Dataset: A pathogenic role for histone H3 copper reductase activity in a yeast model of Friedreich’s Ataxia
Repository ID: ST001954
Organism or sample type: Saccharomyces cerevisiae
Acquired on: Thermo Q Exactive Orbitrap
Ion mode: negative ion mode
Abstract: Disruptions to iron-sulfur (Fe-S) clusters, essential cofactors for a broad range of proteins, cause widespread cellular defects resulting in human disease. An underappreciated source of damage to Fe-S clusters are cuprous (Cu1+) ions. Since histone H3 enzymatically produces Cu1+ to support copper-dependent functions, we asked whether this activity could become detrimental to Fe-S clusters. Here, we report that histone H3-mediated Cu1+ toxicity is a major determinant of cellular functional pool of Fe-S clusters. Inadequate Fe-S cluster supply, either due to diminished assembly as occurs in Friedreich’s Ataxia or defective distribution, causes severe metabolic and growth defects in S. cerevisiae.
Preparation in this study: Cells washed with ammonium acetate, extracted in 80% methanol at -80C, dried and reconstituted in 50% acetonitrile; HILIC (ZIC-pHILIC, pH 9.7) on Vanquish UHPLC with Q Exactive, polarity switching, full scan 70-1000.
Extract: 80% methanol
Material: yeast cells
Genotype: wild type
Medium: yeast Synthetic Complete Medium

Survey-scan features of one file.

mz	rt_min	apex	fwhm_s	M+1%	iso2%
182.934	0.47	3.8e4	43	-	-
167.052	0.97	4.2e4	56	-	-
166.082	0.97	3.0e4	29	-	-
166.060	1.14	4.1e4	72	-	-
182.936	1.19	3.8e4	36	-	-
166.030	1.19	3.6e4	39	-	-
166.046	1.24	4.2e4	33	-	-
184.952	1.30	1.8e4	36	-	-
714.506	1.46	1.1e6	17	44	-
730.465	1.46	7.0e5	12	-	-
805.485	1.46	6.8e5	17	-	-
666.059	1.46	6.3e5	12	-	-
758.496	1.46	5.2e5	12	-	-
555.169	1.46	4.0e5	12	-	-
835.530	1.46	3.7e5	12	-	-
255.258	1.50	1.2e6	19	-	-
723.408	1.50	1.1e6	16	-	-
753.454	1.50	1.0e6	20	33	-
818.553	1.50	1.0e6	19	53	-
321.209	1.50	7.1e5	16	-	-
421.224	1.50	6.7e5	12	-	-
779.469	1.50	6.0e5	14	-	-
604.397	1.50	5.5e5	22	-	-
648.386	1.50	4.6e5	16	-	-
751.439	1.50	3.8e5	20	-	-
656.499	1.55	1.4e6	13	-	-
374.439	1.55	1.2e6	22	-	-
640.398	1.55	1.2e6	14	-	-
353.199	1.55	1.1e6	14	-	-
687.576	1.55	8.8e5	11	-	-
267.232	1.55	8.3e5	13	-	-
697.391	1.55	7.9e5	16	-	-
447.133	1.55	7.5e5	13	-	-
183.010	1.55	7.2e5	13	-	-
375.310	1.55	6.5e5	13	-	-
714.451	1.55	6.4e5	16	-	-
70.816	1.55	6.4e5	13	-	-
275.168	1.55	6.3e5	11	-	-
323.168	1.55	5.3e5	11	-	-
736.474	1.55	5.3e5	19	-	-
673.407	1.55	5.2e5	11	-	-
309.152	1.55	4.8e5	11	-	-
901.438	1.55	4.3e5	19	-	-
91.264	1.55	4.3e5	13	-	-
417.321	1.55	3.9e5	19	-	-
431.337	1.55	3.1e5	16	-	-
283.316	1.59	1.3e6	19	-	-
93.561	1.59	1.3e6	16	-	-
239.200	1.59	1.3e6	11	-	-
389.290	1.59	1.3e6	16	-	-
390.239	1.59	1.2e6	16	-	-
283.137	1.59	1.1e6	16	-	-
301.238	1.59	9.9e5	13	-	-
371.279	1.59	9.8e5	16	-	-
373.295	1.59	9.3e5	19	-	-
283.198	1.59	9.0e5	25	-	-
83.279	1.59	8.8e5	11	-	-
289.178	1.59	8.2e5	19	-	-
802.572	1.59	8.1e5	11	-	-
390.285	1.59	8.0e5	16	-	-
302.178	1.59	7.9e5	11	-	-
265.180	1.59	7.6e5	11	-	-
283.215	1.59	6.9e5	19	-	-
358.212	1.59	6.7e5	16	-	-
509.208	1.59	6.5e5	13	-	-
213.185	1.59	6.1e5	11	-	-
457.185	1.59	5.9e5	19	-	-
145.049	1.59	5.8e5	19	-	-
401.324	1.59	5.7e5	13	-	-
270.207	1.59	5.7e5	13	-	-
641.569	1.59	5.3e5	13	-	-
362.266	1.59	4.1e5	16	-	-
336.326	1.59	3.8e5	16	-	-
371.290	1.59	3.5e5	16	-	-
115.038	1.59	3.4e5	22	-	-
93.812	1.59	2.3e5	16	-	-
274.147	1.64	1.4e6	8	-	-
255.281	1.64	1.3e6	19	-	-
255.266	1.64	8.8e5	16	-	-
410.220	1.64	8.1e5	22	-	-
530.449	1.64	7.9e5	8	-	-
708.443	1.64	7.3e5	22	-	-
328.248	1.64	7.3e5	13	-	-
344.243	1.64	7.0e5	16	-	-
459.311	1.64	5.6e5	14	-	-
506.323	1.64	5.0e5	19	-	-
279.232	1.64	4.5e5	19	-	-
233.154	1.64	3.5e5	19	-	-
133.064	1.64	3.5e5	28	-	-
597.303	1.68	1.5e6	14	35	-
290.186	1.68	1.1e6	11	-	-
393.277	1.68	1.1e6	19	-	-
374.141	1.68	9.5e5	19	-	-
443.316	1.68	8.3e5	16	-	-
139.005	1.68	7.6e5	25	-	-
825.513	1.73	1.3e6	11	38	-
452.278	1.73	1.2e6	14	-	-
409.235	1.73	1.2e6	14	-	-
329.190	1.73	1.2e6	14	-	-
295.091	1.73	7.2e5	14	-	-
